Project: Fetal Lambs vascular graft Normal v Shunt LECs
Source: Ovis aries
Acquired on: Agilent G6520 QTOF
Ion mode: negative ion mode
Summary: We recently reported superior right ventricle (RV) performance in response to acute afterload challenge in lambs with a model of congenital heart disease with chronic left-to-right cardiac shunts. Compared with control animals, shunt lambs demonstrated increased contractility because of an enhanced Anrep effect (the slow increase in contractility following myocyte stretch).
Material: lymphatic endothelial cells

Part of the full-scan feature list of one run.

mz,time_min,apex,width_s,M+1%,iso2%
176.045,24.53,1.2e3,44,-,-
520.844,24.53,8.0e2,52,-,-
257.921,24.55,1.3e3,10,-,-
519.844,24.55,1.0e3,13,-,-
430.845,24.55,9.4e2,12,-,-
612.784,24.55,9.3e2,98,-,-
137.936,24.55,8.8e2,104,-,-
441.867,24.55,8.5e2,20,-,-
325.186,24.57,1.1e3,6,-,-
415.867,24.57,1.0e3,12,-,-
517.844,24.58,1.2e3,13,-,-
455.833,24.58,9.8e2,38,-,-
490.806,24.58,8.7e2,7,-,-
552.817,24.60,1.4e3,83,-,-
134.969,24.60,1.2e3,31,-,-
300.992,24.60,1.2e3,51,-,-
222.026,24.60,1.1e3,9,-,-
434.868,24.62,1.3e3,13,-,-
656.791,24.62,1.1e3,27,58,49
171.137,24.62,1.1e3,82,-,-
372.866,24.62,8.2e2,8,-,-
443.255,24.63,1.0e3,15,-,-
579.815,24.65,1.3e3,131,-,-
300.996,24.65,9.4e2,7,-,-
294.892,24.67,1.3e3,8,-,-
416.867,24.67,8.7e2,8,-,-
172.829,24.68,9.6e2,8,-,-
158.919,24.68,8.2e2,35,-,-
413.853,24.70,1.3e3,20,-,-
318.897,24.70,1.2e3,15,48,-
433.290,24.70,8.2e2,17,-,-
399.863,24.70,8.1e2,31,-,-
116.071,24.72,9.3e2,16,-,-
462.896,24.73,1.0e3,28,-,-
533.807,24.73,9.9e2,13,-,-
254.952,24.73,8.9e2,21,-,-
294.888,24.75,1.5e3,10,-,-
439.872,24.75,9.8e2,14,-,-
286.910,24.75,9.6e2,44,-,-
353.856,24.75,8.9e2,14,-,-
253.022,24.75,8.6e2,10,-,-
519.848,24.77,9.5e2,35,-,-
223.022,24.78,1.6e3,38,-,-
248.970,24.78,1.1e3,24,-,-
176.973,24.78,1.0e3,6,-,-
252.905,24.80,1.4e3,26,-,-
458.829,24.80,1.2e3,60,-,-
251.015,24.80,1.0e3,15,-,-
433.296,24.80,9.3e2,4,-,-
416.806,24.82,8.7e2,12,-,-
196.881,24.85,1.7e3,31,-,-
209.005,24.85,9.1e2,8,-,-
305.218,24.85,8.7e2,23,-,-
257.923,24.87,1.2e3,16,-,-
490.801,24.87,1.1e3,45,-,-
415.870,24.87,1.0e3,22,-,-
311.167,24.87,9.6e2,41,-,-
312.899,24.87,9.5e2,71,-,-
441.865,24.88,9.6e2,21,-,-
196.885,24.90,1.3e3,7,-,-
318.893,24.93,1.5e3,14,-,-
293.889,24.93,1.3e3,18,-,-
122.969,24.93,8.0e2,32,-,-
434.871,24.95,1.3e3,14,-,-
199.170,24.97,9.5e2,84,-,-
460.900,24.97,9.4e2,24,-,-
442.861,24.97,8.5e2,6,-,-
280.235,24.97,7.9e2,42,-,-
457.830,24.98,1.4e3,23,-,-
502.850,24.98,8.1e2,8,-,-
218.923,25.00,9.1e2,8,-,-
866.007,25.00,8.2e2,53,-,-
656.790,25.02,1.4e3,80,-,-
115.076,25.02,8.4e2,25,-,-
399.863,25.02,8.2e2,15,-,-
233.042,25.03,9.7e2,34,-,-
323.009,25.03,7.9e2,22,-,-
168.963,25.05,9.3e2,53,-,-
422.854,25.05,8.6e2,16,-,-
220.922,25.05,8.6e2,11,-,-
284.267,25.05,8.1e2,38,-,-
264.035,25.07,1.2e3,7,-,-
594.775,25.08,1.6e3,106,-,-
439.868,25.08,1.1e3,30,-,-
291.197,25.08,8.0e2,11,-,-
406.864,25.10,1.2e3,20,-,-
172.830,25.10,1.1e3,25,-,-
462.901,25.10,9.1e2,14,-,-
181.009,25.10,8.0e2,49,-,-
253.026,25.12,1.3e3,50,-,-
280.939,25.12,1.2e3,35,-,-
201.025,25.13,1.5e3,102,-,-
176.930,25.13,1.3e3,20,-,-
214.914,25.15,1.2e3,25,-,-
176.043,25.17,1.4e3,9,-,-
442.857,25.17,1.1e3,46,-,-
176.977,25.17,1.0e3,9,-,-
243.966,25.17,8.0e2,22,-,-
443.257,25.18,1.2e3,29,-,-
434.881,25.18,9.6e2,19,-,-
209.006,25.20,1.1e3,34,-,-
416.873,25.20,9.2e2,8,-,-
399.866,25.20,9.0e2,10,-,-
580.811,25.22,8.7e2,40,-,-
256.236,25.23,1.2e3,43,-,-
1031.991,25.23,1.1e3,9,-,-
300.991,25.23,9.6e2,15,-,-
348.840,25.23,8.7e2,24,-,-
380.902,25.23,7.9e2,11,-,-
500.848,25.25,1.4e3,50,52,-
171.138,25.25,1.3e3,47,-,-
430.832,25.27,1.2e3,25,-,-
594.772,25.28,1.2e3,5,-,-
372.866,25.28,7.9e2,12,-,-
434.867,25.30,1.2e3,11,-,-
445.188,25.30,9.2e2,10,-,-
612.783,25.32,9.9e2,63,-,-
311.170,25.33,8.4e2,34,-,-
243.970,25.33,7.9e2,7,-,-
278.943,25.35,1.5e3,45,-,-
458.833,25.35,1.1e3,26,-,-
161.003,25.35,9.6e2,29,-,-
498.878,25.35,9.0e2,22,-,-
358.877,25.37,1.6e3,86,-,-
176.043,25.37,1.2e3,19,-,-
519.847,25.37,1.0e3,25,-,-
468.883,25.40,8.4e2,18,-,-
264.034,25.42,1.2e3,8,-,-
177.038,25.42,9.8e2,10,-,-
416.805,25.43,1.3e3,20,-,-
443.252,25.43,1.1e3,14,-,-
218.924,25.45,1.2e3,15,-,-
430.836,25.45,1.1e3,15,-,-
259.921,25.45,1.0e3,27,-,-
580.817,25.45,8.8e2,45,-,-
176.046,25.47,1.1e3,17,-,-
424.841,25.47,8.4e2,20,-,-
256.898,25.48,1.6e3,111,-,-
302.985,25.48,8.0e2,9,-,-
293.892,25.50,1.6e3,8,-,-
233.043,25.50,1.2e3,10,-,-
434.875,25.50,1.2e3,13,-,-
500.853,25.53,1.2e3,9,-,-
134.968,25.53,1.1e3,43,-,-
250.022,25.53,9.4e2,15,-,-
300.993,25.55,1.1e3,16,-,-
439.869,25.55,1.0e3,21,-,-
433.294,25.55,9.4e2,61,-,-
291.197,25.55,9.2e2,13,-,-
318.894,25.57,1.2e3,36,56,-
254.954,25.57,1.2e3,10,-,-
280.940,25.57,1.1e3,19,-,-
396.218,25.57,1.0e3,97,-,-
490.798,25.57,8.9e2,5,-,-
460.904,25.57,8.6e2,16,-,-
312.900,25.57,8.2e2,14,-,-
172.830,25.58,8.9e2,51,-,-
458.899,25.58,8.0e2,30,-,-
520.846,25.60,8.4e2,26,-,-
1010.025,25.60,8.3e2,14,-,-
280.935,25.62,1.1e3,12,-,-
233.038,25.63,1.2e3,14,-,-
168.962,25.63,8.8e2,11,-,-
577.822,25.65,9.8e2,8,-,-
441.866,25.65,8.2e2,36,-,-
533.810,25.67,1.3e3,73,-,-
499.847,25.67,8.7e2,25,-,-
430.840,25.68,1.1e3,6,-,-
163.004,25.68,9.6e2,22,-,-
595.784,25.68,9.1e2,20,-,-
280.233,25.68,8.2e2,11,-,-
214.914,25.72,9.3e2,9,-,-
173.076,25.72,8.6e2,104,-,-
500.847,25.73,1.4e3,4,-,-
134.967,25.73,1.2e3,20,-,-
458.827,25.73,1.1e3,7,-,-
291.199,25.73,9.8e2,26,-,-
416.856,25.73,9.2e2,6,-,-
612.781,25.73,8.7e2,19,-,-
978.975,25.73,8.5e2,75,-,-
176.930,25.75,1.4e3,36,-,-
300.992,25.75,1.1e3,23,-,-
413.851,25.75,1.0e3,10,-,-
372.870,25.75,9.1e2,28,-,-
443.257,25.75,8.2e2,20,-,-
462.899,25.77,1.1e3,32,-,-
256.238,25.77,1.1e3,10,-,-
243.969,25.77,1.1e3,27,-,-
254.950,25.77,9.7e2,11,-,-
209.005,25.77,8.8e2,20,-,-
866.005,25.77,8.0e2,34,-,-
203.016,25.77,8.0e2,13,-,-
176.973,25.78,1.1e3,19,-,-
519.847,25.78,9.4e2,19,-,-
170.833,25.80,1.5e3,64,-,-
577.817,25.80,1.2e3,220,-,-
284.270,25.80,8.8e2,7,-,-
1033.985,25.80,8.6e2,115,-,-
166.021,25.80,8.5e2,35,-,-
265.033,25.82,1.7e3,79,-,-
354.851,25.82,1.2e3,55,-,-
358.878,25.83,1.6e3,34,-,-
196.886,25.83,1.5e3,23,-,-
1031.981,25.83,1.4e3,162,-,-
443.251,25.83,9.4e2,5,-,-
882.997,25.83,8.7e2,105,-,-
284.266,25.83,8.6e2,25,-,-
442.854,25.83,8.5e2,12,-,-
473.250,25.83,8.5e2,20,-,-
305.217,25.85,1.2e3,19,-,-
264.031,25.85,1.2e3,12,-,-
251.017,25.85,1.0e3,53,-,-
325.186,25.85,1.0e3,69,-,-
280.236,25.85,9.8e2,57,-,-
278.943,25.87,1.5e3,36,-,-
256.235,25.87,1.1e3,45,-,-
137.936,25.87,1.0e3,55,-,-
134.971,25.87,9.5e2,21,-,-
350.840,25.87,9.3e2,24,-,-
348.840,25.87,9.0e2,18,-,-
536.806,25.88,1.7e3,42,-,-
396.215,25.88,9.3e2,11,-,-
282.251,25.90,1.6e3,175,-,-
205.012,25.90,1.2e3,17,-,-
500.850,25.90,1.2e3,13,-,-
430.842,25.90,1.1e3,7,-,-
439.867,25.90,1.0e3,22,-,-
233.042,25.90,9.3e2,18,-,-
158.921,25.90,8.9e2,9,-,-
171.137,25.90,8.2e2,12,-,-
458.831,25.92,1.4e3,11,-,-
656.796,25.92,8.9e2,8,-,-
490.802,25.93,1.1e3,15,-,-
293.891,25.95,1.6e3,27,-,-
192.992,25.95,1.4e3,7,-,-
496.879,25.95,9.4e2,12,-,-
176.045,25.97,1.4e3,19,-,-
434.873,25.97,1.2e3,14,-,-
325.181,25.97,9.1e2,7,-,-
477.840,25.97,8.4e2,33,-,-
984.992,25.97,8.4e2,47,-,-
448.884,25.97,8.2e2,5,-,-
198.958,26.00,9.8e2,7,-,-
209.006,26.00,9.0e2,11,-,-
250.019,26.00,8.8e2,11,-,-
430.835,26.02,1.3e3,18,-,-
176.973,26.02,9.8e2,7,-,-
457.831,26.03,1.5e3,41,-,-
594.775,26.03,1.4e3,44,-,-
256.900,26.03,1.3e3,6,-,-
318.898,26.03,1.3e3,13,-,-
259.922,26.03,1.1e3,24,-,-
1031.017,26.03,1.1e3,48,-,-
311.171,26.03,9.0e2,9,-,-
477.834,26.03,8.4e2,9,-,-
214.938,26.10,1.1e3,5,-,-
577.817,26.20,1.2e3,30,-,-
596.800,26.20,8.5e2,13,-,-
410.852,26.22,1.4e3,8,-,-
176.974,26.22,1.1e3,9,-,-
210.920,26.22,9.1e2,25,-,-
234.920,26.23,1.6e3,8,-,-
222.027,26.23,9.2e2,6,-,-
706.994,26.25,1.7e3,195,-,-
552.816,26.25,1.5e3,30,48,-
278.944,26.25,1.3e3,33,-,-
691.975,26.25,1.1e3,149,-,-
416.871,26.25,1.1e3,11,-,-
1062.021,26.25,8.8e2,17,-,-
372.870,26.25,8.7e2,8,-,-
865.997,26.25,8.5e2,6,-,-
163.003,26.25,8.4e2,27,-,-
233.924,26.27,1.4e3,7,-,-
170.832,26.27,1.0e3,62,-,-
168.964,26.27,8.9e2,17,-,-
280.232,26.27,8.6e2,23,-,-
468.881,26.27,8.3e2,24,-,-
396.218,26.27,8.3e2,6,-,-
399.858,26.27,8.0e2,9,-,-
177.036,26.27,7.9e2,14,-,-
908.046,26.28,1.6e3,9,-,-
413.846,26.28,1.1e3,13,-,-
248.970,26.30,1.6e3,8,-,-
265.032,26.30,1.5e3,41,-,-
218.924,26.30,1.1e3,47,-,-
1031.013,26.30,1.1e3,49,-,-
580.811,26.30,9.6e2,12,-,-
441.871,26.30,9.2e2,10,-,-
520.845,26.30,9.0e2,31,-,-
399.863,26.30,9.0e2,35,-,-
168.836,26.30,8.6e2,13,-,-
477.838,26.30,8.4e2,40,-,-
605.997,26.32,1.7e3,87,-,-
216.923,26.32,1.4e3,30,-,-
176.929,26.32,1.3e3,26,-,-
533.811,26.33,1.3e3,31,-,-
408.861,26.33,1.2e3,32,-,-
256.236,26.33,9.6e2,25,-,-
285.047,26.33,8.2e2,9,-,-
434.870,26.35,1.2e3,9,-,-
656.790,26.35,1.2e3,26,-,-
134.968,26.35,1.1e3,10,-,-
214.914,26.35,1.1e3,14,-,-
780.026,26.37,1.6e3,87,-,-
199.167,26.37,9.0e2,23,-,-
141.016,26.38,1.5e3,64,-,-
338.959,26.38,9.0e2,6,-,-
498.872,26.38,8.2e2,39,-,-
192.994,26.40,1.6e3,17,-,-
252.902,26.40,1.4e3,18,-,-
432.894,26.40,8.6e2,11,-,-
443.257,26.40,8.5e2,85,-,-
251.016,26.42,1.4e3,15,-,-
280.935,26.42,9.2e2,8,-,-
579.813,26.43,1.0e3,33,-,-
311.168,26.43,1.0e3,18,-,-
291.200,26.43,8.9e2,34,-,-
612.786,26.43,8.3e2,31,-,-
457.830,26.45,1.6e3,32,-,-
143.107,26.45,1.3e3,17,-,-
517.848,26.45,1.1e3,34,-,-
259.918,26.45,9.0e2,10,-,-
192.884,26.47,1.7e3,48,-,-
438.854,26.47,1.6e3,70,-,-
233.041,26.47,1.1e3,20,-,-
161.003,26.47,9.8e2,45,-,-
458.830,26.48,1.3e3,29,-,-
439.867,26.48,1.2e3,33,-,-
691.972,26.48,1.2e3,9,-,-
176.972,26.48,1.1e3,12,-,-
122.032,26.50,1.1e3,33,-,-
415.871,26.50,9.4e2,14,-,-
638.782,26.50,9.3e2,27,-,-
252.906,26.52,1.7e3,29,-,-
223.023,26.52,1.5e3,26,-,-
500.844,26.52,1.4e3,24,-,-
257.924,26.52,1.4e3,43,-,-
264.030,26.52,1.1e3,14,-,-
416.866,26.52,1.0e3,11,-,-
519.849,26.52,1.0e3,32,-,-
441.871,26.52,8.3e2,16,-,-
218.927,26.52,8.0e2,8,-,-
908.052,26.53,1.6e3,92,-,-
434.876,26.53,1.1e3,21,-,-
455.833,26.53,9.3e2,22,-,-
596.814,26.53,8.0e2,12,-,-
354.854,26.55,1.3e3,46,-,-
251.018,26.55,1.0e3,31,-,-
406.865,26.55,8.9e2,40,-,-
134.968,26.57,9.7e2,6,-,-
176.978,26.57,8.7e2,8,-,-
196.893,26.58,1.1e3,8,-,-
168.962,26.58,9.5e2,6,-,-
455.836,26.58,8.3e2,19,-,-
580.810,26.58,8.3e2,12,-,-
312.988,26.58,8.3e2,12,-,-
256.899,26.62,1.1e3,16,-,-
214.916,26.62,1.1e3,13,-,-
205.013,26.62,9.9e2,29,-,-
134.972,26.62,9.0e2,7,-,-
500.851,26.63,1.1e3,10,-,-
439.875,26.63,1.0e3,11,-,-
155.060,26.63,8.6e2,68,-,-
430.837,26.65,1.6e3,37,-,-
137.935,26.65,1.0e3,29,-,-
416.873,26.65,9.9e2,13,-,-
358.879,26.67,1.7e3,38,-,-
438.858,26.67,1.4e3,6,-,-
260.918,26.67,8.5e2,24,-,-
410.854,26.68,1.6e3,51,-,-
233.039,26.68,9.7e2,10,-,-
371.872,26.68,9.3e2,15,-,-
176.932,26.70,1.4e3,6,-,-
807.989,26.70,1.2e3,77,-,-
168.964,26.70,9.9e2,24,-,-
210.924,26.72,9.1e2,16,-,-
209.001,26.72,8.5e2,27,-,-
177.041,26.72,8.1e2,12,-,-
413.843,26.73,1.1e3,16,-,-
353.858,26.73,1.0e3,23,-,-
98.951,26.73,1.0e3,63,-,-
277.205,26.73,8.1e2,9,-,-
138.937,26.75,1.2e3,44,-,-
459.295,26.75,1.1e3,12,-,-
449.288,26.77,1.3e3,34,-,-
285.046,26.77,9.4e2,33,-,-
214.913,26.78,1.4e3,27,-,-
416.269,26.78,1.3e3,33,-,-
137.937,26.78,1.1e3,8,-,-
208.069,26.78,1.1e3,46,-,-
372.870,26.78,1.0e3,22,-,-
257.921,26.78,1.0e3,9,-,-
447.268,26.78,9.8e2,17,-,-
461.292,26.80,9.0e2,6,-,-
350.841,26.80,8.0e2,14,-,-
253.024,26.82,1.3e3,72,-,-
312.900,26.82,1.1e3,28,-,-
275.218,26.82,1.0e3,27,-,-
315.253,26.82,8.3e2,10,-,-
607.381,26.83,9.3e2,58,-,-
